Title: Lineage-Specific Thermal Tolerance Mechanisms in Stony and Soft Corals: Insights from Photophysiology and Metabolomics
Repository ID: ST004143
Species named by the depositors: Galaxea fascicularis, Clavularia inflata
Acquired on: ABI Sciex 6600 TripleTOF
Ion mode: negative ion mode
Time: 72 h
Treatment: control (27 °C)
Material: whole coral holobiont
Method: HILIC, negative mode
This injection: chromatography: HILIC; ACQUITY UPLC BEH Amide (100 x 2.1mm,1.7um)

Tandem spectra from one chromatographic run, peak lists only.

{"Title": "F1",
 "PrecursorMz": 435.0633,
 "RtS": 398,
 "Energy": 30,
 "peaks": {"167.050": 89, "254.080": 66, "328.884": 100}}

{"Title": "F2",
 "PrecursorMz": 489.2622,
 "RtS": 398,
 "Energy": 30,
 "peaks": {"441.247": 42, "459.258": 43, "489.259": 100}}

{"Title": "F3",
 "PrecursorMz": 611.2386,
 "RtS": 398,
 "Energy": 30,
 "peaks": {"611.199": 9, "611.238": 100}}

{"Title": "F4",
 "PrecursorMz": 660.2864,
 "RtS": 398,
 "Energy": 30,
 "peaks": {"270.103": 22, "616.350": 100}}

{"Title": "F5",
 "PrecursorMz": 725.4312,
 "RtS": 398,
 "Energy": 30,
 "peaks": {"654.390": 4, "698.419": 15, "725.429": 100}}

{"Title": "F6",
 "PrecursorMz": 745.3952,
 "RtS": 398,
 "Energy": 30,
 "peaks": {"701.352": 32, "745.389": 100}}

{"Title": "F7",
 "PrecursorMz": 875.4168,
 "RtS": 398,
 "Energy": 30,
 "peaks": {"875.370": 4, "875.425": 100}}

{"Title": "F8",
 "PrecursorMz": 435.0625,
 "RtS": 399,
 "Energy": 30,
 "peaks": {"59.015": 23, "64.953": 7, "86.022": 4, "102.004": 13, "114.015": 35, "114.024": 9, "139.087": 76, "148.006": 21, "167.046": 73, "171.060": 8, "179.977": 17, "179.983": 12, "183.078": 23, "192.070": 36, "210.079": 44, "217.063": 6, "241.093": 34, "269.994": 28, "270.946": 36, "288.062": 44, "289.085": 51, "320.036": 39, "328.876": 31, "329.070": 16, "331.050": 24, "332.027": 16, "372.224": 100, "394.847": 17}}

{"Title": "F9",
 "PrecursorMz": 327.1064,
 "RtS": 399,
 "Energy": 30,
 "peaks": {"61.988": 22, "96.963": 9, "109.076": 6, "114.018": 12, "126.059": 4, "141.002": 18, "142.048": 16, "164.034": 7, "178.012": 23, "180.010": 10, "186.040": 21, "208.024": 100, "238.019": 6, "240.030": 12, "265.145": 43}}

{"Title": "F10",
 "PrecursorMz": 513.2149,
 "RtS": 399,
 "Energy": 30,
 "peaks": {"61.990": 13, "114.057": 14, "131.044": 4, "185.088": 9, "186.039": 100, "208.017": 14, "208.034": 9, "216.131": 14, "226.023": 15, "245.107": 20, "253.075": 47, "395.037": 13, "395.059": 65, "395.079": 39, "469.268": 7, "483.303": 43}}

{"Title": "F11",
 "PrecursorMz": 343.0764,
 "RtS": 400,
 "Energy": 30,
 "peaks": {"59.015": 91, "78.959": 26, "96.969": 88, "223.999": 89, "283.262": 100}}

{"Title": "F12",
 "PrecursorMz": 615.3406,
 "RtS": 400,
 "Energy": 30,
 "peaks": {"537.989": 8, "585.333": 9, "597.291": 20, "615.341": 100}}

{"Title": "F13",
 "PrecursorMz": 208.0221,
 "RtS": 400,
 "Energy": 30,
 "peaks": {"61.987": 100}}

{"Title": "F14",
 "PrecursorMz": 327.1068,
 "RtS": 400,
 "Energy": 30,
 "peaks": {"99.045": 24, "140.997": 7, "150.011": 22, "178.018": 24, "208.021": 100, "210.033": 17, "265.146": 98}}

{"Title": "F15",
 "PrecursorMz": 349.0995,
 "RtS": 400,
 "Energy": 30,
 "peaks": {"222.037": 38, "248.973": 100}}

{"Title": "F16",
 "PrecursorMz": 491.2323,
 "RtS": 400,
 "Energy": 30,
 "peaks": {"60.996": 6, "128.037": 4, "141.012": 6, "186.042": 100, "231.097": 42, "231.109": 9, "327.100": 17, "394.082": 5}}

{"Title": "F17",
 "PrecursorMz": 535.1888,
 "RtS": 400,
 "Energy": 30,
 "peaks": {"429.018": 83, "491.245": 100}}

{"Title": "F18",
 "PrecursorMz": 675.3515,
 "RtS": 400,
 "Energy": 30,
 "peaks": {"675.312": 21, "675.339": 100, "675.391": 21}}

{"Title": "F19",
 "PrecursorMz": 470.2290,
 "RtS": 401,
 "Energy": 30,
 "peaks": {"61.992": 68, "128.029": 54, "141.025": 68, "195.075": 40, "283.138": 96, "313.144": 34, "328.111": 35, "399.120": 76, "399.237": 76, "413.255": 77, "440.215": 100, "443.250": 30, "452.228": 41}}

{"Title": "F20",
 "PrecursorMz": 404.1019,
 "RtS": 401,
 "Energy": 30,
 "peaks": {"61.988": 100}}

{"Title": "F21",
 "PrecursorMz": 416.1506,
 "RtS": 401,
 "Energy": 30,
 "peaks": {"96.009": 72, "145.099": 44, "187.079": 100}}

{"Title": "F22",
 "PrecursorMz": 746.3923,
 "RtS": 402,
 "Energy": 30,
 "peaks": {"702.387": 100}}

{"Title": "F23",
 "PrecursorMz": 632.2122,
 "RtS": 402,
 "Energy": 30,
 "peaks": {"61.988": 100, "220.081": 5, "588.329": 6, "632.206": 36}}

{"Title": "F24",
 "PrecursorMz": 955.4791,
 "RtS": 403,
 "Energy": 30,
 "peaks": {"937.424": 2, "937.504": 2, "952.426": 2, "955.489": 100}}

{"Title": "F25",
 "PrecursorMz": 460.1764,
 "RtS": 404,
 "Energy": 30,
 "peaks": {"172.107": 100, "460.176": 41}}

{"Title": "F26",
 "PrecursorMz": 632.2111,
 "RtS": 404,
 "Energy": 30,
 "peaks": {"61.988": 100, "220.087": 10, "632.209": 51}}

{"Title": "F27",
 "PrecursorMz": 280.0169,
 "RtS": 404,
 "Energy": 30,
 "peaks": {"61.989": 79, "78.956": 100, "152.997": 37, "162.962": 8, "192.977": 16, "205.982": 26, "217.917": 35, "222.086": 44, "222.886": 18, "224.142": 18, "224.193": 18, "224.784": 18, "224.923": 18, "225.100": 44, "225.955": 18, "226.760": 9, "226.877": 27, "227.161": 18, "227.262": 9, "228.764": 27, "229.165": 27}}

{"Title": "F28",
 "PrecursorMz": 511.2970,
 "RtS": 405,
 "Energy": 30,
 "peaks": {"157.097": 4, "440.297": 4, "484.285": 100}}

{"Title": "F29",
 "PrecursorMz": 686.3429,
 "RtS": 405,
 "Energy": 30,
 "peaks": {"141.016": 2, "642.359": 6, "656.360": 4, "659.321": 6, "686.349": 100}}

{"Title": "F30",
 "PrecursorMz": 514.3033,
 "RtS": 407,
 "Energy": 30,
 "peaks": {"59.011": 1, "61.988": 2, "141.017": 1, "202.109": 2, "202.124": 3, "239.143": 3, "257.160": 4, "273.151": 1, "487.259": 3, "514.296": 100}}

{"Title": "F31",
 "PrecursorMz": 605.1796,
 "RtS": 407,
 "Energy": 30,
 "peaks": {"59.014": 30, "61.988": 88, "119.036": 100, "131.046": 15, "141.025": 47, "220.086": 39, "265.147": 43, "545.228": 61, "561.218": 47, "561.315": 93, "575.235": 63, "587.071": 63, "587.234": 63, "587.252": 32, "605.184": 64}}

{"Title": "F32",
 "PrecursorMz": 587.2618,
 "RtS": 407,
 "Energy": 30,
 "peaks": {"141.012": 22, "437.244": 19, "462.831": 100, "569.304": 22}}

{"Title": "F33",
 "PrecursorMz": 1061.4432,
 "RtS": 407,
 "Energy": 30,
 "peaks": {"1061.390": 30, "1061.442": 100, "1061.482": 27, "1061.535": 30}}

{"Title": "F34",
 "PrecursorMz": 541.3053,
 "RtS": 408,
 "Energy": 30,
 "peaks": {"470.249": 16, "470.277": 73, "506.251": 8, "514.291": 100}}

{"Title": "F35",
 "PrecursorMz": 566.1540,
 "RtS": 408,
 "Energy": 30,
 "peaks": {"59.013": 6, "61.988": 100, "89.026": 6, "141.015": 7, "161.045": 8, "548.184": 10}}

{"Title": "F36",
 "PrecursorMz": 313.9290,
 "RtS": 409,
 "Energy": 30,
 "peaks": {"61.989": 100, "102.053": 5, "123.062": 5, "128.036": 8, "146.040": 11, "197.958": 4}}

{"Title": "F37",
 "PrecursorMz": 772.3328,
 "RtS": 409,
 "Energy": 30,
 "peaks": {"451.217": 3, "597.288": 2, "736.312": 4, "754.325": 42, "772.337": 100}}

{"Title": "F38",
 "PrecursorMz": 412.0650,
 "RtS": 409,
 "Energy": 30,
 "peaks": {"96.958": 100}}

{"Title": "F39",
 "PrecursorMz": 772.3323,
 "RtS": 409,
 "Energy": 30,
 "peaks": {"451.216": 2, "576.756": 1, "597.302": 1, "736.309": 2, "754.323": 29, "772.333": 100}}

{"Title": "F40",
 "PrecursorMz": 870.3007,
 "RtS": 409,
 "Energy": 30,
 "peaks": {"754.323": 8, "772.336": 100, "870.306": 4}}
